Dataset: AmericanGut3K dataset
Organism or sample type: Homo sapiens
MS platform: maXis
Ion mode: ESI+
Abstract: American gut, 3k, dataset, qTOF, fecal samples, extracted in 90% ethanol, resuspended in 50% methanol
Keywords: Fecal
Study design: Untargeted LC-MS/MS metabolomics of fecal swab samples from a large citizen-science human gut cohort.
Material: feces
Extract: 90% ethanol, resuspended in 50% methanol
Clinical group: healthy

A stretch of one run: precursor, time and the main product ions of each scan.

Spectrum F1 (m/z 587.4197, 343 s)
133.085 (6.4)
199.168 (100.0)
200.172 (12.7)
569.388 (14.1)
570.393 (6.1)
587.421 (10.1)

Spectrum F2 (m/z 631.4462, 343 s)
89.060 (5.3)
133.085 (6.2)
199.168 (100.0)
200.172 (14.4)
613.415 (15.5)
614.417 (6.0)
631.444 (17.6)

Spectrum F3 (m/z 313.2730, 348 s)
82.051 (4.9)
82.076 (6.4)
95.086 (9.9)
97.103 (5.3)
100.118 (5.1)
123.087 (4.5)
125.125 (4.9)
133.103 (3.4)
165.164 (5.5)
174.087 (6.4)
187.015 (3.8)
195.138 (4.0)
200.197 (4.2)
214.936 (4.7)
227.068 (5.3)
238.213 (3.6)
239.238 (4.2)
257.242 (5.1)
276.265 (3.6)
294.286 (3.8)
313.269 (100.0)

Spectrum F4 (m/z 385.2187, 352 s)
100.091 (7.2)
117.069 (2.9)
117.088 (3.2)
119.089 (3.1)
125.095 (4.5)
133.059 (3.2)
147.123 (5.6)
149.126 (3.1)
165.087 (3.4)
171.018 (8.5)
173.134 (4.1)
203.180 (3.7)
205.194 (3.7)
207.175 (4.5)
216.108 (3.5)
241.106 (3.1)
247.137 (3.2)
309.191 (2.9)
312.235 (3.4)
317.156 (3.7)
342.217 (5.0)
343.205 (4.1)
354.249 (5.3)
357.182 (3.4)
365.185 (3.2)
377.232 (5.0)
383.202 (3.8)
385.218 (100.0)

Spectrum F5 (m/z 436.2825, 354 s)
82.066 (22.9)
83.046 (27.5)
95.047 (33.6)
121.100 (35.9)
131.078 (30.5)
135.116 (32.8)
136.935 (24.4)
139.114 (46.6)
177.164 (86.3)
187.142 (35.1)
219.178 (32.8)
237.186 (44.3)
255.184 (24.4)
259.213 (26.7)
297.207 (29.0)
319.191 (29.0)
357.226 (51.1)
358.228 (47.3)
375.210 (36.6)
377.181 (38.9)
377.232 (100.0)
379.207 (67.9)
393.239 (28.2)
399.289 (25.2)
407.222 (24.4)
411.249 (24.4)
427.230 (23.7)
436.280 (31.3)

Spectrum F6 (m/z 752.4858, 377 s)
89.061 (2.1)
133.085 (2.2)
177.111 (1.3)
227.200 (1.9)
228.202 (1.6)
551.305 (2.4)
749.452 (7.1)
749.951 (7.4)
750.453 (2.7)
752.486 (100.0)

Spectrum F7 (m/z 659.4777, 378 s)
89.060 (6.5)
133.086 (9.0)
177.111 (4.0)
227.200 (100.0)
228.203 (15.3)
641.448 (10.0)
659.477 (17.3)

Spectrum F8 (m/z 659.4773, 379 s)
89.060 (6.7)
133.085 (7.2)
227.200 (100.0)
228.203 (14.7)
641.448 (9.5)
659.477 (16.7)

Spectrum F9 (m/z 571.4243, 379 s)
89.060 (5.0)
133.085 (5.2)
227.200 (100.0)
228.203 (14.6)
553.395 (15.5)
554.398 (5.1)
571.424 (9.1)

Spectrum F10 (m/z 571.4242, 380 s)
89.060 (4.8)
133.085 (5.5)
227.200 (100.0)
228.203 (14.3)
553.394 (21.0)
554.398 (6.7)
571.424 (13.8)

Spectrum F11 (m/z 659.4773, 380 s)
89.061 (6.1)
133.085 (8.2)
227.200 (100.0)
228.202 (15.1)
641.447 (10.4)
659.476 (16.9)

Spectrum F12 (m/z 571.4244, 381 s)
133.085 (4.3)
227.200 (100.0)
228.203 (14.8)
553.395 (14.9)
554.399 (4.8)
571.425 (9.4)

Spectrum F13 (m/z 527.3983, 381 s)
133.086 (4.0)
227.200 (100.0)
228.203 (14.9)
509.368 (15.4)
510.372 (5.0)
527.399 (5.2)

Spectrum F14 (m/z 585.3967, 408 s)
123.116 (4.4)
133.086 (6.5)
145.097 (4.1)
161.132 (3.6)
165.099 (3.5)
175.146 (3.4)
177.110 (4.3)
189.173 (3.6)
199.117 (5.6)
215.178 (3.6)
227.201 (5.6)
228.141 (5.2)
228.197 (3.5)
229.194 (3.9)
285.259 (5.5)
311.220 (3.8)
331.263 (5.8)
402.267 (10.5)
461.287 (3.3)
462.292 (13.0)
463.295 (4.1)
522.315 (16.6)
523.320 (7.8)
568.338 (3.9)
581.326 (5.3)
582.332 (66.7)
583.337 (31.9)
585.397 (100.0)

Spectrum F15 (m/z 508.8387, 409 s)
80.056 (6.8)
81.073 (8.2)
89.061 (15.7)
109.105 (9.0)
117.090 (7.0)
133.088 (13.2)
142.027 (20.2)
159.115 (5.8)
161.136 (8.3)
177.111 (6.7)
188.101 (5.3)
221.140 (6.0)
227.200 (13.8)
254.138 (9.7)
255.175 (6.5)
255.230 (100.0)
256.231 (37.1)
296.713 (6.5)
299.253 (5.0)
331.262 (8.5)
369.351 (5.3)
387.243 (8.5)
427.303 (8.2)
447.261 (11.7)
448.272 (8.9)
506.320 (22.3)
506.363 (5.4)
507.297 (44.4)

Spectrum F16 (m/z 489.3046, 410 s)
81.070 (4.8)
89.061 (13.9)
109.103 (3.2)
121.100 (3.5)
133.082 (3.4)
137.135 (3.1)
149.132 (9.4)
200.049 (3.2)
209.848 (2.8)
211.202 (2.8)
233.222 (8.6)
247.243 (2.9)
255.231 (69.4)
256.236 (14.6)
257.247 (3.4)
313.252 (2.8)
325.270 (3.7)
353.272 (6.4)
354.260 (3.1)
411.305 (4.1)
413.291 (4.9)
415.287 (3.0)
431.275 (3.2)
433.289 (3.1)
478.807 (3.1)
487.361 (37.1)
489.304 (100.0)

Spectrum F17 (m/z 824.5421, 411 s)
255.230 (2.3)
256.235 (1.8)
595.331 (2.1)
820.592 (2.2)
821.588 (1.4)
824.544 (100.0)

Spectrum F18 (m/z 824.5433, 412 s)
255.230 (2.8)
256.235 (2.3)
595.328 (2.4)
820.594 (2.0)
824.543 (100.0)

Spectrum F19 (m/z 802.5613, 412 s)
133.085 (8.9)
177.111 (4.8)
255.231 (100.0)
256.234 (14.3)
802.566 (6.3)

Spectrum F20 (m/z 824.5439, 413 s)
255.232 (3.0)
256.232 (1.3)
595.331 (2.2)
820.593 (1.9)
824.544 (100.0)

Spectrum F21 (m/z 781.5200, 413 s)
779.513 (100.0)
781.521 (10.9)

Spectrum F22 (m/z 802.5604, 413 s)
133.085 (9.3)
255.231 (100.0)
256.234 (15.7)
387.309 (4.3)
802.557 (8.5)

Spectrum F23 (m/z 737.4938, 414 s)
735.488 (100.0)
737.494 (10.4)

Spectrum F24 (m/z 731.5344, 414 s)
89.060 (4.9)
133.085 (6.8)
255.231 (100.0)
256.235 (16.6)
713.505 (12.6)
714.507 (4.3)
731.534 (34.7)

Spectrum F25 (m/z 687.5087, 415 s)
89.060 (5.0)
133.086 (6.1)
255.231 (100.0)
256.234 (17.7)
669.480 (9.8)
687.508 (19.3)

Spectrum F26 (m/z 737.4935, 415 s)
735.488 (100.0)
737.494 (10.4)

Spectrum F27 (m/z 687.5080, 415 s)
89.060 (5.6)
133.085 (5.5)
255.231 (100.0)
256.235 (18.4)
669.480 (14.6)
670.484 (4.7)
687.509 (28.9)

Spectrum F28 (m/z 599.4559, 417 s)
133.085 (4.1)
255.231 (100.0)
256.234 (16.1)
581.426 (19.4)
582.429 (6.8)
599.456 (16.0)

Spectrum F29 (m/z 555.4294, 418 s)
133.086 (4.2)
255.231 (100.0)
256.234 (15.3)
537.400 (16.0)
538.403 (5.3)
555.430 (5.9)

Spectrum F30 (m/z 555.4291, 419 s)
255.231 (100.0)
256.234 (16.4)
537.399 (19.4)
538.402 (4.9)
555.428 (7.3)

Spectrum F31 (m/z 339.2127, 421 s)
76.042 (7.1)
83.085 (4.7)
86.062 (4.5)
110.100 (4.9)
117.057 (5.1)
132.102 (5.8)
137.132 (5.8)
149.056 (2.9)
158.119 (6.5)
171.135 (3.8)
183.175 (3.3)
239.152 (2.9)
297.909 (4.4)
298.127 (2.9)
337.218 (2.9)
339.214 (100.0)

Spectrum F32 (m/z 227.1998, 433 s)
151.150 (9.8)
227.200 (100.0)

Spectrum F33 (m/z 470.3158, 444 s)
81.073 (4.6)
89.062 (6.0)
123.121 (4.9)
133.085 (8.8)
171.140 (4.9)
177.110 (7.1)
189.111 (4.7)
237.221 (5.3)
239.237 (23.0)
254.140 (4.6)
283.263 (100.0)
284.268 (23.3)
285.266 (7.4)
351.210 (5.6)
375.200 (6.0)
395.335 (4.7)
431.355 (5.0)
470.316 (46.3)

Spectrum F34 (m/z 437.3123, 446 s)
81.070 (15.4)
89.062 (22.5)
95.085 (7.9)
98.983 (29.9)
107.067 (4.8)
109.101 (6.8)
115.072 (4.0)
131.073 (4.8)
133.086 (31.1)
137.094 (4.5)
175.095 (4.0)
177.112 (16.5)
199.167 (5.8)
231.180 (5.0)
239.233 (12.1)
244.136 (4.5)
268.173 (5.3)
283.219 (5.1)
283.261 (100.0)
284.265 (19.0)
317.252 (7.8)
319.226 (5.0)
336.265 (4.4)
358.694 (5.0)
377.267 (28.8)
400.187 (5.6)
421.332 (5.1)
435.299 (9.8)

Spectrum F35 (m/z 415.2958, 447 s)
81.072 (16.2)
82.076 (9.1)
83.089 (7.1)
89.060 (19.0)
109.095 (7.7)
115.106 (5.9)
119.086 (9.9)
121.104 (5.9)
123.088 (6.5)
123.116 (6.3)
124.081 (9.5)
126.080 (7.1)
133.083 (27.9)
135.080 (6.7)
137.127 (7.5)
151.152 (6.1)
177.105 (13.5)
179.184 (8.1)
219.129 (6.7)
221.141 (6.9)
235.238 (5.1)
283.264 (100.0)
284.246 (6.1)
284.273 (12.5)
309.199 (7.9)
354.216 (5.3)
355.282 (20.8)
413.327 (9.5)

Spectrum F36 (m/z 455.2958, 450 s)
97.067 (4.0)
109.104 (4.3)
119.087 (3.2)
121.057 (3.9)
131.072 (2.7)
133.088 (4.4)
135.118 (3.1)
147.114 (2.1)
161.130 (4.1)
163.146 (2.8)
175.148 (3.2)
177.170 (4.7)
191.144 (2.4)
199.172 (4.1)
205.096 (3.9)
207.174 (5.7)
215.179 (3.2)
220.110 (3.6)
227.118 (4.1)
247.240 (2.5)
274.186 (2.5)
279.220 (2.8)
300.275 (2.4)
329.190 (3.5)
393.725 (2.8)
435.329 (4.0)
453.321 (3.1)
455.298 (100.0)

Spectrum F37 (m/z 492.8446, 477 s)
83.078 (5.6)
89.062 (15.4)
91.064 (6.3)
117.070 (6.1)
126.107 (6.1)
131.067 (5.9)
133.086 (30.3)
175.095 (6.3)
177.114 (16.5)
178.105 (4.7)
188.104 (5.7)
199.171 (5.2)
203.186 (4.7)
209.223 (4.8)
217.124 (6.5)
219.123 (5.9)
221.137 (11.5)
257.275 (6.3)
309.181 (5.4)
311.296 (100.0)
312.311 (14.0)
328.829 (4.7)
355.332 (6.5)
415.354 (4.8)
417.376 (5.7)
431.329 (5.6)
459.395 (9.9)
477.397 (15.1)

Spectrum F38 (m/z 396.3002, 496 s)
107.046 (9.9)
125.123 (7.0)
128.064 (8.8)
130.077 (7.8)
135.115 (19.5)
137.062 (16.1)
138.069 (11.2)
138.139 (9.1)
149.127 (13.2)
151.148 (13.5)
155.142 (7.3)
161.130 (8.6)
163.075 (10.7)
164.081 (6.5)
177.087 (20.3)
189.091 (12.5)
191.108 (17.9)
195.119 (8.6)
203.108 (10.1)
229.205 (8.3)
307.313 (9.4)
309.280 (12.5)
344.332 (7.5)
351.370 (8.1)
394.212 (7.8)
394.293 (8.6)
394.361 (7.0)
396.305 (100.0)

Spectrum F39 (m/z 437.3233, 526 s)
98.984 (100.0)
203.184 (4.2)
437.322 (55.6)

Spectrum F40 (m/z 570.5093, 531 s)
95.088 (6.0)
118.094 (5.0)
146.112 (5.2)
153.128 (5.2)
170.894 (6.5)
179.145 (5.5)
179.175 (5.2)
209.184 (5.3)
245.221 (11.3)
250.253 (7.0)
260.934 (6.8)
262.253 (26.4)
263.207 (8.3)
263.254 (7.9)
272.254 (9.1)
280.258 (25.6)
298.297 (5.5)
326.310 (7.9)
409.348 (6.5)
448.421 (5.7)
504.478 (5.3)
534.194 (7.1)
534.482 (5.2)
552.496 (41.1)
553.509 (12.5)
567.582 (11.0)
568.518 (5.3)
570.516 (100.0)

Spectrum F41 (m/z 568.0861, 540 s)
83.084 (7.4)
96.084 (8.9)
108.085 (32.3)
109.100 (11.9)
115.075 (15.7)
117.069 (15.4)
117.091 (84.6)
163.147 (8.0)
166.125 (11.0)
175.132 (100.0)
177.026 (10.4)
177.139 (8.3)
189.108 (8.6)
204.173 (7.7)
281.267 (18.7)
282.280 (33.2)
283.258 (12.2)
291.217 (14.2)
310.217 (8.0)
310.309 (26.1)
311.296 (17.2)
327.341 (21.7)
427.292 (7.7)
465.348 (16.9)
547.505 (8.3)
548.480 (11.6)
564.535 (7.7)
565.560 (14.5)

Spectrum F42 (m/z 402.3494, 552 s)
108.053 (6.6)
121.068 (5.4)
124.116 (6.8)
136.050 (22.1)
137.059 (58.0)
138.067 (18.5)
149.096 (5.6)
150.068 (5.6)
151.078 (5.6)
154.999 (5.4)
163.080 (4.7)
172.114 (4.2)
177.090 (80.0)
178.093 (8.0)
184.183 (10.1)
205.116 (5.9)
221.143 (3.8)
311.296 (8.2)
312.286 (6.1)
327.200 (7.0)
329.241 (5.2)
399.305 (5.6)
400.276 (4.2)
400.310 (5.9)
400.362 (7.3)
402.347 (100.0)

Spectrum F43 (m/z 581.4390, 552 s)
561.487 (0.5)
581.440 (100.0)

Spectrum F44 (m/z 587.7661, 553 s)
100.085 (7.3)
115.076 (5.5)
117.090 (50.0)
119.088 (6.1)
124.083 (5.7)
137.113 (11.6)
145.025 (5.3)
146.110 (10.8)
166.127 (10.0)
175.133 (46.5)
176.137 (13.4)
204.151 (10.6)
233.123 (6.7)
233.178 (24.4)
261.187 (5.9)
291.212 (5.5)
309.182 (6.5)
310.310 (10.0)
349.349 (8.1)
349.972 (5.7)
352.255 (6.5)
465.467 (7.1)
494.000 (5.5)
558.021 (12.8)
568.521 (5.7)
584.452 (100.0)
585.452 (22.8)
585.503 (10.8)

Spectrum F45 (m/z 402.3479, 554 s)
83.085 (2.1)
121.069 (2.0)
135.074 (3.3)
136.053 (21.4)
137.059 (24.2)
138.036 (3.3)
138.068 (15.1)
141.068 (3.9)
150.063 (2.1)
152.077 (1.9)
159.078 (1.8)
162.098 (2.4)
177.090 (21.2)
190.061 (2.8)
191.107 (7.1)
205.119 (2.2)
239.234 (1.8)
288.035 (3.0)
311.295 (2.2)
362.340 (2.1)
373.311 (1.9)
384.232 (1.7)
388.339 (2.8)
400.275 (1.7)
400.368 (6.6)
402.350 (100.0)

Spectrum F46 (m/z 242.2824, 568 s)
165.161 (5.6)
242.282 (100.0)

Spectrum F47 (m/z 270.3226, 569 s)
85.103 (100.0)
139.046 (48.5)
255.253 (90.9)

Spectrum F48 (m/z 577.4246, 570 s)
87.031 (9.0)
95.084 (19.5)
109.103 (25.5)
133.101 (15.6)
135.138 (12.0)
141.093 (12.6)
161.094 (9.9)
187.112 (9.3)
189.091 (30.9)
269.249 (8.7)
270.155 (8.4)
271.172 (9.9)
279.229 (13.2)
287.186 (9.6)
316.235 (10.2)
317.171 (100.0)
318.178 (19.8)
355.187 (25.5)
391.366 (13.8)
397.243 (8.7)
443.383 (8.7)
445.402 (10.5)
461.370 (10.5)
557.446 (17.7)
561.478 (18.9)
574.391 (10.8)
575.413 (76.6)
575.462 (10.8)

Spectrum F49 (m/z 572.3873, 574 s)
147.121 (10.8)
165.162 (6.5)
170.111 (7.9)
177.129 (8.8)
203.151 (10.2)
213.166 (6.5)
227.197 (10.2)
230.207 (8.5)
233.146 (13.9)
249.199 (8.2)
266.282 (7.1)
280.260 (6.8)
282.283 (9.6)
283.267 (8.5)
311.293 (8.2)
338.250 (6.8)
353.223 (7.9)
427.980 (6.5)
506.397 (6.8)
517.469 (6.8)
563.917 (7.6)
569.312 (19.5)
569.454 (19.3)
569.491 (11.3)
570.320 (7.6)
570.452 (17.3)
570.535 (6.5)
572.392 (100.0)

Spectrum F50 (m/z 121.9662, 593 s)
82.065 (3.1)
121.966 (100.0)

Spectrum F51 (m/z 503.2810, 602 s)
133.070 (5.7)
246.123 (8.4)
399.233 (6.7)
411.269 (11.7)
457.268 (6.0)
478.449 (6.0)
500.394 (6.7)
500.517 (7.4)
501.346 (10.4)
503.284 (100.0)
